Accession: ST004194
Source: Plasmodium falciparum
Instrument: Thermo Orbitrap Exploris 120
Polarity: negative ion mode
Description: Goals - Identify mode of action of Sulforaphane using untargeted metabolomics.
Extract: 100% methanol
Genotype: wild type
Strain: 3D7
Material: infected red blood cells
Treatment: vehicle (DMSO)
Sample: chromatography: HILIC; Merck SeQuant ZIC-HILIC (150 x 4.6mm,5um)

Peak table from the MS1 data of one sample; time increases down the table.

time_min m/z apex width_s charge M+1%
12.87 838.056 6.4e5 44 - -
12.87 767.413 6.1e5 47 - -
12.87 230.936 4.9e5 37 - -
12.87 480.853 3.9e5 37 - -
12.87 686.276 3.4e5 58 2 78
12.87 228.939 2.3e5 40 - -
12.87 580.312 2.1e5 33 - -
12.87 873.713 1.9e5 25 - -
12.87 782.077 1.7e5 22 - -
12.87 334.910 1.4e5 19 - -
12.87 844.077 1.4e5 21 - -
12.87 866.059 1.4e5 18 - -
12.87 402.883 1.3e5 16 - -
12.87 851.404 1.2e5 15 - -
12.87 99.006 1.2e5 43 - -
12.87 864.744 1.0e5 36 - -
12.87 387.878 9.6e4 5 - -
12.87 720.265 7.3e4 8 - -
12.87 228.944 6.9e4 15 - -
12.87 1010.664 6.3e4 6 - -
12.88 453.850 7.2e5 26 - -
12.88 683.439 7.2e5 56 - -
12.88 229.935 6.8e5 38 - -
12.88 310.935 4.4e5 39 - -
12.88 416.899 3.9e5 34 - -
12.88 507.836 3.6e5 35 - -
12.88 739.258 3.1e5 46 - -
12.88 789.738 2.7e5 44 - -
12.88 803.070 2.2e5 24 - -
12.88 732.426 1.7e5 15 3 76
12.88 822.752 1.5e5 34 - -
12.88 522.864 1.5e5 26 - -
12.88 896.037 1.5e5 31 - -
12.88 242.948 1.3e5 25 - -
12.88 79.863 1.3e5 57 - -
12.88 548.829 1.3e5 33 - -
12.88 811.761 1.3e5 15 - -
12.88 356.904 1.1e5 19 - -
12.88 588.835 1.1e5 30 - -
12.88 103.411 8.9e4 55 - -
12.88 73.976 8.6e4 60 - -
12.88 1010.414 8.2e4 6 - -
12.88 761.254 7.9e4 25 - -
12.90 359.891 6.8e5 30 - -
12.90 399.884 6.2e5 31 1 24
12.90 270.942 6.0e5 36 - -
12.90 758.754 5.2e5 35 - -
12.90 171.960 4.6e5 36 - -
12.90 1003.667 4.1e5 61 - -
12.90 227.948 4.0e5 30 - -
12.90 613.298 4.0e5 40 - -
12.90 772.245 3.8e5 20 - -
12.90 1001.332 3.3e5 50 - -
12.90 482.871 2.8e5 31 - -
12.90 984.174 2.6e5 37 - -
12.90 295.405 2.5e5 30 - -
12.90 165.973 2.3e5 24 - -
12.90 909.034 2.0e5 18 - -
12.90 269.958 1.7e5 21 - -
12.90 692.782 1.6e5 18 - -
12.90 780.762 1.5e5 30 - -
12.90 154.994 1.3e5 35 - -
12.90 408.883 1.1e5 17 - -
12.90 301.217 9.6e4 17 - -
12.90 867.219 9.5e4 11 - -
12.90 102.990 9.3e4 47 - -
12.90 747.089 8.5e4 7 - -
12.90 309.951 8.4e4 16 - -
12.90 508.848 7.0e4 20 - -
12.91 1014.670 7.0e5 50 - -
12.91 802.737 6.5e5 57 - -
12.91 613.800 5.4e5 35 1 41
12.91 526.828 5.0e5 35 - -
12.91 633.294 3.2e5 28 - -
12.91 866.716 3.0e5 52 - -
12.91 860.381 2.4e5 40 - -
12.91 940.688 1.6e5 42 - -
12.91 984.674 1.4e5 41 - -
12.91 860.716 1.3e5 16 - -
12.91 773.403 1.2e5 7 - -
12.91 338.067 8.2e4 8 - -
12.91 814.237 7.7e4 10 - -
12.91 315.402 7.2e4 19 - -
12.91 91.030 7.1e4 11 - -
12.91 853.753 6.7e4 8 - -
12.93 272.922 4.3e5 36 - -
12.93 666.281 4.1e5 55 2 68
12.93 246.942 3.5e5 34 - -
12.93 944.355 1.9e5 25 - -
12.93 788.089 1.6e5 6 - -
12.93 168.973 1.1e5 39 - -
12.93 454.352 1.0e5 39 - -
12.93 892.698 1.0e5 15 - -
12.93 621.815 9.8e4 36 - -
12.93 957.431 9.2e4 10 - -
12.94 182.989 4.9e5 40 - -
12.94 749.761 3.6e5 25 - -
12.94 547.828 2.7e5 29 - -
12.94 864.718 2.6e5 43 - -
12.94 270.929 1.7e5 31 - -
